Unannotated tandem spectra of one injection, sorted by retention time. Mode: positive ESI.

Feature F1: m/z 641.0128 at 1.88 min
DOMINANT [>70%]: 602.019
MAJOR [30-70%]: 603.030
MINOR [10-30%]: 637.975 619.953 602.965 577.872 563.019 542.016 540.024 517.999 498.003 479.975 475.985 415.364 414.949 373.944 373.008 366.316 365.149 362.074 351.960 341.968 327.105 313.945 274.904 253.065 252.901 246.922 236.989 232.928 205.960 200.956 186.014 180.065 166.956
TRACE [<10%]: 290.929

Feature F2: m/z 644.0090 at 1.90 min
DOMINANT [>70%]: 644.010
MINOR [10-30%]: 641.001 602.028
TRACE [<10%]: 641.479 638.952 638.907 634.149 624.763 602.559 589.562 588.174 562.015 561.090 525.191 517.993 502.068 497.125 475.944 417.977 417.108 407.048 389.813 371.967 352.939 319.016 313.945 309.950 292.943 292.097 280.093 252.967 247.077 238.006 228.960 209.910 188.983

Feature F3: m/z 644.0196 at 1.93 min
DOMINANT [>70%]: 644.010
MINOR [10-30%]: 641.000 602.023
TRACE [<10%]: 642.006 641.503 640.928 622.032 605.997 601.959 586.044 585.389 581.992 552.869 550.406 535.614 527.115 522.007 520.000 518.018 517.211 508.850 476.002 456.987 455.984 440.012 410.891 395.967 388.927 380.025 361.713 351.972 331.898 256.060 252.937 246.919 134.055

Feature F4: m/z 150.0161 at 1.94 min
DOMINANT [>70%]: 150.014
MINOR [10-30%]: 147.032 146.026 133.109 132.007 122.021 117.030 105.032 88.040 88.011

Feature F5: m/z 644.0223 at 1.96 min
DOMINANT [>70%]: 641.006
MINOR [10-30%]: 641.510 602.017
TRACE [<10%]: 642.041 617.978 608.914 603.026 602.271 602.185 561.989 543.011 540.007 522.007 519.994 514.885 498.012 490.173 485.254 479.988 460.996 457.972 439.139 437.792 435.977 425.001 413.998 397.976 394.945 371.973 312.942 294.965 288.988 272.942 247.936 212.162 174.008

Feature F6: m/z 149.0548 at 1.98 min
DOMINANT [>70%]: 131.094 122.021 106.038
MAJOR [30-70%]: 132.003 105.029

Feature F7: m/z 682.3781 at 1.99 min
DOMINANT [>70%]: 682.378
MINOR [10-30%]: 622.029 518.008 466.259 366.130 318.166 298.170 266.150 218.125 171.105 169.139 169.098
TRACE [<10%]: 656.866 611.302 602.023 584.459 571.369 545.309 517.069 478.995 475.532 471.434 448.272 440.372 439.978 406.137 395.223 395.001 374.884 369.184 365.238 337.097 331.946 282.146 177.139 126.055

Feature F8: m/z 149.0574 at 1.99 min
DOMINANT [>70%]: 149.059
MAJOR [30-70%]: 105.033
MINOR [10-30%]: 122.019
TRACE [<10%]: 132.947 132.006 130.084 121.043 116.986 104.008

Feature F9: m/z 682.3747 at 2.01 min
DOMINANT [>70%]: 682.379
MINOR [10-30%]: 466.264 365.133 266.154 141.108
TRACE [<10%]: 680.320 629.705 626.826 623.000 622.052 621.035 618.087 613.293 611.374 578.464 574.808 574.008 564.081 539.774 497.159 487.967 475.492 448.266 422.949 422.243 395.222 369.097 354.939 330.079 284.047 258.988 229.919 217.115 170.096 126.982 98.062

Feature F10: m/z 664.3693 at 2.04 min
DOMINANT [>70%]: 622.029
MINOR [10-30%]: 664.372 477.986 455.993 371.188 289.942 274.145
TRACE [<10%]: 654.933 640.939 639.598 623.029 608.972 579.465 557.008 540.021 534.094 524.890 519.992 485.853 461.044 448.751 435.966 413.978 373.968 371.163 337.101 330.954 290.934 268.096 247.924 229.916 227.931 217.119 167.117 138.061 126.053

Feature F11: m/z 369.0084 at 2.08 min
DOMINANT [>70%]: 360.004 339.213 313.947 297.990
MAJOR [30-70%]: 367.365 365.193 362.955 358.178 351.959 344.797 335.192 332.944 327.952 319.001 318.004 311.935 294.906 286.928 274.934 257.044 250.911 245.182 240.095 229.906 228.907 220.099 172.966 118.989 115.028 84.040

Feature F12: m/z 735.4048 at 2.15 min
DOMINANT [>70%]: 735.408
MAJOR [30-70%]: 371.196 266.150 169.097
MINOR [10-30%]: 372.205 365.224 294.180 266.190
TRACE [<10%]: 677.985 676.959 643.472 634.184 622.079 622.040 588.205 564.604 483.164 462.460 455.975 434.281 373.196 371.100 350.958 337.222 297.292 274.137 267.037 233.047 215.148 207.068 201.022 199.108 171.115 119.104 113.103 83.053

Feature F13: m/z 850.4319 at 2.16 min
DOMINANT [>70%]: 486.220
MAJOR [30-70%]: 850.433 487.217
MINOR [10-30%]: 661.513 622.035 622.006 551.523 508.417 488.223 389.186 389.160 371.150 366.217 357.981 356.684 347.153 337.106 248.025 204.082
TRACE [<10%]: 781.390 780.388 727.208 581.520 538.503 510.313 504.289 495.172 487.094 486.161 354.193 345.125 296.145 274.151 233.084 198.990 116.064

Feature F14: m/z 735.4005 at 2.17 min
DOMINANT [>70%]: 735.410 371.196
MINOR [10-30%]: 622.036 372.196 365.220 274.142 266.152 195.118 169.096 141.104
TRACE [<10%]: 732.833 700.246 665.371 659.576 634.442 521.715 499.017 465.734 462.274 443.160 391.018 382.031 373.195 347.009 341.171 337.219 337.101 295.174 282.991 274.077 269.167 267.143 170.106 169.062 160.013 99.036

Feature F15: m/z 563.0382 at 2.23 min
DOMINANT [>70%]: 293.015
MINOR [10-30%]: 294.020 253.988
TRACE [<10%]: 540.007 507.130 496.904 458.151 449.996 430.486 428.692 427.249 419.964 410.215 401.392 388.019 386.092 375.891 364.017 363.016 345.007 341.003 337.107 311.000 297.293 285.068 257.040 255.142 247.098 223.144 207.121 172.095 172.050 149.063 145.064 116.067 86.092

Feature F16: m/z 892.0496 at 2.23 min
DOMINANT [>70%]: 622.029
MAJOR [30-70%]: 271.032
MINOR [10-30%]: 623.033
TRACE [<10%]: 785.921 752.399 644.005 624.035 621.935 569.417 540.005 477.989 477.188 415.412 393.967 373.958 363.018 331.953 287.948 273.023 272.036 270.975 267.940 229.964 229.920 213.126 156.012 108.042

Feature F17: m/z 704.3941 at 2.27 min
DOMINANT [>70%]: 644.010
MAJOR [30-70%]: 704.399
MINOR [10-30%]: 701.394 645.010 643.955 629.965 621.401 582.012 538.021 510.297 334.035 314.179 288.927 195.114 138.056 129.065
TRACE [<10%]: 626.628 615.962 607.351 602.975 588.878 514.961 498.018 457.940 455.988 446.957 437.098 428.879 413.995 407.122 342.149 295.122 274.932 217.127 210.124 167.121

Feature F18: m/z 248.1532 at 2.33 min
DOMINANT [>70%]: 248.152 225.091
MAJOR [30-70%]: 229.202 155.118
MINOR [10-30%]: 226.095 211.118 210.065 147.044 129.138 112.115
TRACE [<10%]: 230.995 230.206 226.071 224.084 213.087 212.178 205.003 203.222 188.115 186.045 182.966 181.062 178.118 174.090 169.141 156.116 131.048 124.086 120.055 119.049 113.073 113.049 110.092 108.971 92.060 89.019

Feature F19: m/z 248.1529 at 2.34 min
DOMINANT [>70%]: 248.153 225.091
MAJOR [30-70%]: 229.203 155.118
MINOR [10-30%]: 227.149 226.097 129.138
TRACE [<10%]: 245.274 240.145 230.204 227.103 226.787 226.196 218.139 215.818 212.181 210.068 207.082 205.020 203.226 197.131 197.092 182.826 182.093 182.072 181.064 172.148 155.051 147.043 133.068 119.048 118.082 113.071 112.114 91.053

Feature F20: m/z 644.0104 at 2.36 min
DOMINANT [>70%]: 644.007
MINOR [10-30%]: 641.001 602.027
TRACE [<10%]: 641.497 641.311 639.981 635.542 624.999 624.723 623.051 603.028 562.005 556.288 548.583 497.323 496.266 476.997 459.169 453.937 431.176 410.009 373.967 338.954 336.953 333.953 332.099 309.159 299.159 288.988 287.952 229.948 227.912 217.152 211.975 183.951 149.052

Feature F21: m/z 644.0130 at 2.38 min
DOMINANT [>70%]: 644.009
MINOR [10-30%]: 641.006
TRACE [<10%]: 642.265 641.506 641.458 641.398 637.986 603.027 602.008 597.516 582.018 542.622 542.148 517.599 510.083 496.287 495.301 448.165 437.945 426.406 413.231 397.958 354.019 330.130 316.946 315.966 296.955 260.890 252.168 235.027 223.035 204.091 186.087 170.966 155.078 144.070

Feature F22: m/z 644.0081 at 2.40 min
DOMINANT [>70%]: 644.012
MINOR [10-30%]: 641.002
TRACE [<10%]: 641.501 640.899 638.293 622.026 608.806 603.038 602.023 588.007 571.997 560.824 543.081 542.003 539.982 519.768 513.023 501.229 498.842 474.237 454.007 397.960 371.985 360.950 351.963 335.968 327.027 318.079 310.971 309.963 229.156 204.086 178.024 147.045 116.073 93.044

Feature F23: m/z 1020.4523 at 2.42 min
DOMINANT [>70%]: 1020.451 213.126
MINOR [10-30%]: 875.407 874.394 671.316 557.267 371.197 301.127 273.130 270.147 214.126
TRACE [<10%]: 839.222 826.857 817.361 804.783 743.589 706.575 682.687 668.918 629.354 622.038 599.900 596.413 575.475 504.215 463.383 454.982 441.186 394.171 337.105 336.973 275.064 271.151 204.093 204.046 153.067

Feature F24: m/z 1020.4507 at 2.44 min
DOMINANT [>70%]: 1020.453 213.125
MAJOR [30-70%]: 874.389 671.318
MINOR [10-30%]: 831.810 641.131 622.038 569.242 521.222 514.106 504.213 492.566 441.190 402.182 385.135 371.194 301.130 271.159 270.141 229.125 155.079
TRACE [<10%]: 875.391 856.823 684.181 662.265 539.235 538.259 505.205 459.213 437.090 372.199 363.954 273.127 269.079 169.062 118.079

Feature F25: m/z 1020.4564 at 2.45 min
DOMINANT [>70%]: 1020.448 213.123
MAJOR [30-70%]: 874.394
MINOR [10-30%]: 849.602 828.180 717.638 715.121 673.907 672.321 671.342 663.285 662.280 654.292 610.627 558.269 556.257 538.960 504.225 504.076 462.950 459.805 441.187 436.481 402.178 394.175 371.196 355.181 302.137 301.134 273.133 270.144 214.122 204.084 169.075 159.089 156.076

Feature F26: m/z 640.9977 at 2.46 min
DOMINANT [>70%]: 641.003
MAJOR [30-70%]: 602.019
MINOR [10-30%]: 582.001 581.333 502.008 477.938 135.114
TRACE [<10%]: 622.038 562.554 547.615 543.002 539.996 514.184 507.174 476.975 472.012 467.925 467.213 336.952 332.669 332.000 314.988 302.084 287.945 274.108 270.919 269.989 264.934 247.920 228.998 227.961 217.121 186.075 177.013 167.934 146.001

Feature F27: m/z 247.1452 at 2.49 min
DOMINANT [>70%]: 247.147
MAJOR [30-70%]: 229.201
MINOR [10-30%]: 238.151 238.096 237.093 230.201 224.935 212.182 211.112 203.098 200.127 197.016 173.196 155.121 146.036 129.141 101.070 84.082
TRACE [<10%]: 240.901 237.035 225.985 210.102 208.037 207.087 205.025 203.219 186.102 181.058 179.079 165.008 164.074 156.116 147.031 145.018 119.046 115.105

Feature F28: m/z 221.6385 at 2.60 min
DOMINANT [>70%]: 107.049
MINOR [10-30%]: 208.075 206.114
TRACE [<10%]: 220.102 207.133 199.073 198.961 197.076 197.017 195.111 188.968 176.976 175.099 159.114 151.031 146.065 121.064 95.042

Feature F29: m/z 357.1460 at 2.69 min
DOMINANT [>70%]: 357.148
MAJOR [30-70%]: 355.285
MINOR [10-30%]: 353.961 335.085 239.028 186.103 163.077 120.081
TRACE [<10%]: 355.059 353.074 350.005 341.975 341.833 337.007 325.025 322.179 312.066 306.044 301.171 287.041 276.022 268.144 256.953 223.962 217.036 213.137 211.029 194.010 187.099 185.035 180.006 149.058 145.097 129.108 124.038 116.073

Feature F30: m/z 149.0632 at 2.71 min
DOMINANT [>70%]: 149.060
MINOR [10-30%]: 105.034
TRACE [<10%]: 134.044 133.040 132.005 131.089 126.043 99.003

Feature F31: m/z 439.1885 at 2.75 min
DOMINANT [>70%]: 439.191
MAJOR [30-70%]: 292.196 204.104 201.059 147.045
MINOR [10-30%]: 423.204 397.827 345.176 323.091 291.064 280.042 237.132 206.125 149.059
TRACE [<10%]: 437.255 403.190 391.159 390.964 349.112 333.160 326.196 297.109 286.984 275.242 265.086 263.047 262.071 235.079 229.782 221.121 221.064 205.082 202.077 201.023 197.097 167.090

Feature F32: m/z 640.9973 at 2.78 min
DOMINANT [>70%]: 641.004
MAJOR [30-70%]: 602.017
MINOR [10-30%]: 604.018 542.010 480.979 472.991 470.223 455.984 435.202 343.187 307.176 294.143 292.024 285.114 255.934 242.062 120.085
TRACE [<10%]: 622.033 620.972 586.204 585.714 570.841 557.659 532.399 530.247 522.990 476.025 355.032 338.003 326.173 297.133 277.154 275.169 240.962 228.916 213.120

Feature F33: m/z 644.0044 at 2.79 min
DOMINANT [>70%]: 641.005 602.022
MAJOR [30-70%]: 641.504 456.293
MINOR [10-30%]: 642.359 642.003 641.294 626.250 622.025 602.094 556.470 529.045 518.002 516.950 493.119 490.168 475.987 461.128 433.937 410.267 354.117 343.204 339.209 330.147 325.964 316.939 307.076 297.161 226.978 224.132 212.919 197.119 157.109 154.089 139.009 138.056

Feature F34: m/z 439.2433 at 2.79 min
DOMINANT [>70%]: 147.046
MAJOR [30-70%]: 439.244 292.208 204.099 119.049
MINOR [10-30%]: 437.270 421.419 415.082 374.935 341.237 332.865 327.113 325.773 323.095 312.914 306.777 292.989 285.711 275.174 274.190 263.039 242.992 206.974 204.975 157.150 148.045 146.999 129.142 112.113 90.058
TRACE [<10%]: 392.976 370.940 276.174 276.122 256.064 154.013

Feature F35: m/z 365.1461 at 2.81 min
DOMINANT [>70%]: 360.173 316.943 304.128 302.964 298.162 270.096 221.111 173.125 143.120 86.086
MAJOR [30-70%]: 348.213 345.164 342.976 315.143 299.007 291.215 261.139 221.131 213.122 207.139 197.131 195.114 132.964 121.096 120.078 117.084 99.043

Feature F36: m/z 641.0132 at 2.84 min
DOMINANT [>70%]: 602.027
MAJOR [30-70%]: 465.002 325.119 213.125
MINOR [10-30%]: 637.984 622.062 603.010 585.273 564.277 562.024 561.122 538.013 535.152 527.281 518.470 496.771 492.356 480.152 456.019 455.985 423.155 402.025 387.939 382.896 373.966 359.015 339.839 331.172 288.928 273.228 272.182 241.262 197.096 188.976 170.005 104.986

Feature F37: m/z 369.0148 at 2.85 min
DOMINANT [>70%]: 348.723 348.003 247.934
MAJOR [30-70%]: 367.247 367.146 360.017 349.002 337.014 335.671 334.168 333.120 328.743 319.249 312.121 289.948 289.798 277.952 274.102 265.967 259.118 253.088 251.923 237.035 232.918 186.989 182.992 153.999 138.088 136.077 81.071

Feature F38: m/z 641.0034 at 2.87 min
DOMINANT [>70%]: 641.007
MAJOR [30-70%]: 602.023
MINOR [10-30%]: 622.026 621.309 620.508 603.016 601.955 588.352 582.013 576.640 543.568 539.997 533.068 520.938 517.999 510.149 503.326 489.114 482.211 477.998 442.835 440.072 435.229 411.998 401.032 398.945 383.401 352.961 351.958 336.052 329.083 312.152 231.954 174.088 106.051 84.044

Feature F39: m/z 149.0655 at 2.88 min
DOMINANT [>70%]: 132.045 115.023 105.032
MAJOR [30-70%]: 130.085 130.010 127.000 107.084 95.050

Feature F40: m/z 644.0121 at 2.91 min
DOMINANT [>70%]: 644.010
MINOR [10-30%]: 641.004 602.020
TRACE [<10%]: 642.273 637.984 612.968 609.630 607.133 603.052 602.296 592.526 574.879 571.700 568.126 565.466 560.684 548.356 546.356 539.990 521.985 513.014 460.285 456.661 454.671 453.984 452.948 435.995 415.061 410.917 343.182 289.952 285.181 260.142 239.999 226.973 145.015

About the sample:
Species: Homo sapiens
Mass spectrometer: impact
Study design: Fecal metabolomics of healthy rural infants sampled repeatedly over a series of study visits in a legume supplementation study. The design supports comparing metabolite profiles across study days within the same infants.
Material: feces
Time: day 6
Extract: ethanol-water (9:1)
Clinical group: healthy
Method: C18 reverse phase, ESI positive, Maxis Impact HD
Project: Malawi Legume Study
Repository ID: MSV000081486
